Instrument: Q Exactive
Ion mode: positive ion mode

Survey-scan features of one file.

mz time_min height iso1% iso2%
104.071 0.69 2.2e5 - -
130.159 1.08 2.7e5 - -
182.190 1.08 1.0e5 - -
122.097 1.21 3.6e5 - -
909.545 1.41 1.1e5 - -
836.543 1.44 4.6e5 43 -
887.563 1.44 4.5e5 61 22
812.545 1.44 4.3e5 47 -
814.559 1.44 3.5e5 38 -
762.528 1.44 3.4e5 64 -
885.546 1.44 2.4e5 75 -
577.519 1.44 2.2e5 47 -
603.535 1.44 1.6e5 - -
884.543 1.44 1.5e5 - -
605.551 1.44 1.5e5 - -
339.289 1.44 1.4e5 - -
865.577 1.44 8.0e4 - -
876.560 1.44 7.9e4 - -
383.217 1.44 6.4e4 - -
885.366 1.46 4.5e5 - -
886.403 1.46 4.0e5 59 -
87.623 1.46 3.8e5 - -
680.479 1.46 3.3e5 50 -
776.553 1.46 3.0e5 47 -
547.520 1.46 2.2e5 49 -
538.520 1.46 2.2e5 - -
625.519 1.46 2.0e5 34 -
749.529 1.46 1.7e5 - -
890.660 1.46 1.5e5 - -
881.589 1.46 1.3e5 - -
943.420 1.46 1.2e5 - -
927.425 1.46 1.1e5 - -
520.509 1.46 1.0e5 - -
862.557 1.46 9.4e4 - -
100.509 1.46 8.6e4 - -
87.839 1.46 8.5e4 - -
778.573 1.49 3.6e5 46 -
84.507 1.49 2.9e5 - -
748.525 1.49 1.8e5 - -
702.212 1.49 1.5e5 107 -
846.598 1.49 1.4e5 - -
684.202 1.49 1.4e5 - -
674.286 1.49 1.1e5 - -
637.305 1.49 9.1e4 - -
90.177 1.51 4.4e5 - -
740.522 1.51 3.5e5 42 -
87.734 1.51 3.5e5 - -
663.453 1.51 3.2e5 51 -
742.574 1.51 3.0e5 53 -
125.000 1.51 2.9e5 - -
526.362 1.51 2.5e5 65 -
92.508 1.51 2.5e5 - -
82.955 1.51 2.3e5 - -
351.243 1.51 2.3e5 68 -
554.176 1.51 2.2e5 46 26
84.731 1.51 2.1e5 - -
778.536 1.51 2.0e5 - -
89.618 1.51 1.9e5 - -
628.194 1.51 1.7e5 62 -
92.732 1.51 1.7e5 - -
842.587 1.51 1.6e5 - -
85.394 1.51 1.6e5 - -
92.956 1.51 1.5e5 - -
828.552 1.51 1.5e5 - -
888.645 1.51 1.5e5 51 -
892.677 1.51 1.4e5 - -
463.131 1.51 1.4e5 - -
371.101 1.51 1.4e5 - -
738.542 1.51 1.1e5 52 -
89.729 1.51 1.1e5 - -
758.221 1.51 9.6e4 - -
848.612 1.51 8.7e4 - -
536.504 1.51 8.6e4 - -
85.505 1.51 8.4e4 - -
87.846 1.51 8.4e4 - -
85.174 1.51 7.5e4 - -
190.145 1.51 7.1e4 - -
804.552 1.54 4.6e5 60 -
81.505 1.54 4.1e5 - -
864.646 1.54 4.0e5 48 -
89.953 1.54 4.0e5 - -
824.650 1.54 3.8e5 44 30
780.588 1.54 3.8e5 58 -
818.604 1.54 3.6e5 67 -
87.175 1.54 3.6e5 - -
822.599 1.54 3.6e5 55 -
654.331 1.54 3.5e5 34 -
690.541 1.54 3.5e5 35 -
720.551 1.54 3.2e5 37 -
444.379 1.54 3.2e5 29 -
824.614 1.54 3.1e5 61 -
880.586 1.54 3.1e5 - -
84.396 1.54 3.0e5 - -
882.601 1.54 2.8e5 53 -
87.063 1.54 2.5e5 - -
742.536 1.54 2.4e5 - -
88.512 1.54 2.4e5 - -
78.174 1.54 2.4e5 - -
842.660 1.54 2.3e5 76 -
85.398 1.54 2.3e5 - -
